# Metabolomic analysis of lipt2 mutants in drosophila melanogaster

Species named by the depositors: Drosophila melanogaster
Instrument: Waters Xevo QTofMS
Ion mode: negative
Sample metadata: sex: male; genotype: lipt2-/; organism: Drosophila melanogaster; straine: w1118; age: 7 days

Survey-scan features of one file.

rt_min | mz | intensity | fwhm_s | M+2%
15.39 | 293.212 | 6.1e1 | 4 | -
15.39 | 368.245 | 4.9e1 | 7 | -
15.39 | 726.548 | 4.6e1 | 8 | -
15.39 | 405.310 | 3.6e1 | 13 | -
15.40 | 381.259 | 8.0e1 | 16 | -
15.40 | 369.240 | 7.8e1 | 15 | -
15.40 | 219.045 | 6.6e1 | 6 | -
15.41 | 100.933 | 1.1e3 | 17 | 4
15.41 | 130.943 | 1.0e3 | 31 | 6
15.41 | 128.950 | 7.3e1 | 29 | -
15.41 | 726.540 | 5.1e1 | 6 | -
15.41 | 797.595 | 3.7e1 | 17 | -
15.43 | 563.503 | 5.9e2 | 3 | -
15.43 | 317.226 | 3.2e2 | 4 | -
15.43 | 327.255 | 2.2e2 | 4 | -
15.43 | 318.233 | 7.8e1 | 4 | -
15.43 | 284.275 | 7.7e1 | 8 | -
15.43 | 565.514 | 6.3e1 | 3 | -
15.43 | 585.490 | 3.5e1 | 4 | -
15.45 | 281.248 | 9.6e3 | 5 | -
15.45 | 135.895 | 5.5e1 | 20 | -
15.46 | 269.248 | 2.2e2 | 6 | -
15.46 | 405.303 | 3.3e1 | 10 | -
15.48 | 391.288 | 1.1e2 | 13 | -
15.52 | 391.283 | 9.8e1 | 12 | -
15.52 | 377.275 | 9.0e1 | 8 | -
15.53 | 295.264 | 5.9e1 | 6 | -
15.54 | 230.869 | 8.8e1 | 15 | -
15.54 | 738.508 | 4.9e1 | 5 | -
15.56 | 153.868 | 3.4e1 | 9 | -
15.59 | 136.892 | 1.6e2 | 10 | -
15.60 | 283.262 | 4.0e3 | 6 | 4
15.60 | 283.558 | 2.0e2 | 6 | -
15.60 | 567.536 | 1.6e2 | 5 | 11
15.60 | 319.241 | 9.1e1 | 5 | 43
15.60 | 778.470 | 5.1e1 | 5 | -
15.60 | 330.277 | 3.6e1 | 6 | -
15.60 | 219.046 | 3.3e1 | 8 | -
15.60 | 381.262 | 3.2e1 | 8 | -
15.61 | 134.894 | 4.3e2 | 10 | -
15.65 | 309.281 | 9.7e1 | 6 | -
15.67 | 279.236 | 4.2e1 | 8 | -
15.69 | 688.492 | 1.4e2 | 10 | -
15.69 | 805.492 | 6.2e1 | 3 | -
15.69 | 855.503 | 3.8e1 | 3 | -
15.72 | 780.479 | 6.0e1 | 3 | -
15.73 | 689.502 | 5.5e1 | 8 | -
15.75 | 831.504 | 5.8e1 | 4 | -
15.75 | 466.331 | 4.2e1 | 3 | -
15.76 | 795.584 | 3.0e1 | 8 | -
15.82 | 112.985 | 6.3e1 | 45 | -
15.83 | 857.517 | 8.2e1 | 4 | -
15.88 | 782.491 | 4.6e1 | 4 | -
15.89 | 311.297 | 1.0e2 | 8 | -
15.89 | 279.231 | 3.6e1 | 22 | -
15.91 | 391.287 | 5.0e1 | 4 | -
15.96 | 833.521 | 1.4e2 | 5 | -
15.97 | 795.593 | 3.9e1 | 15 | -
15.98 | 714.508 | 7.6e1 | 12 | -
15.99 | 758.505 | 4.4e1 | 6 | -
16.04 | 859.536 | 1.2e2 | 4 | -
16.04 | 745.501 | 4.8e1 | 4 | -
16.04 | 72.944 | 3.0e1 | 47 | -
16.06 | 802.555 | 4.2e1 | 9 | -
16.20 | 740.527 | 4.2e1 | 9 | -
16.30 | 217.050 | 3.4e1 | 9 | -
16.30 | 795.607 | 3.1e1 | 3 | -
16.32 | 786.530 | 4.3e1 | 5 | -
16.32 | 217.046 | 3.6e1 | 15 | -
16.32 | 128.953 | 3.4e1 | 8 | -
16.40 | 795.592 | 4.7e1 | 11 | -
16.52 | 136.893 | 3.6e1 | 23 | -
16.52 | 127.000 | 3.3e1 | 42 | -
16.57 | 797.598 | 3.2e1 | 6 | -
16.60 | 200.858 | 1.2e2 | 69 | -
16.62 | 279.231 | 3.1e1 | 29 | -
16.65 | 231.867 | 3.3e1 | 11 | -
16.66 | 279.239 | 3.1e1 | 9 | -
16.74 | 891.563 | 3.1e1 | 4 | -
16.75 | 716.527 | 5.2e1 | 11 | -
16.76 | 128.951 | 3.8e1 | 28 | -
16.79 | 891.575 | 3.7e1 | 4 | -
16.80 | 279.236 | 3.1e1 | 4 | -
16.84 | 230.869 | 1.0e2 | 76 | -
16.85 | 231.870 | 3.1e1 | 10 | -
16.87 | 796.600 | 3.7e1 | 5 | -
16.91 | 136.891 | 3.0e1 | 6 | -
16.93 | 797.596 | 3.3e1 | 22 | -
16.94 | 72.944 | 6.6e1 | 8 | -
16.94 | 795.596 | 5.5e1 | 20 | -
16.94 | 891.569 | 3.2e1 | 6 | -
16.95 | 89.024 | 1.7e2 | 76 | -
16.95 | 92.930 | 4.2e1 | 9 | -
16.95 | 796.587 | 3.4e1 | 6 | -
16.97 | 70.947 | 7.1e1 | 9 | -
16.99 | 217.047 | 1.0e2 | 4 | -
17.00 | 181.072 | 5.5e1 | 9 | -
17.01 | 112.985 | 2.3e2 | 3 | -
17.01 | 116.972 | 1.7e2 | 3 | -
17.01 | 359.000 | 9.3e1 | 3 | -
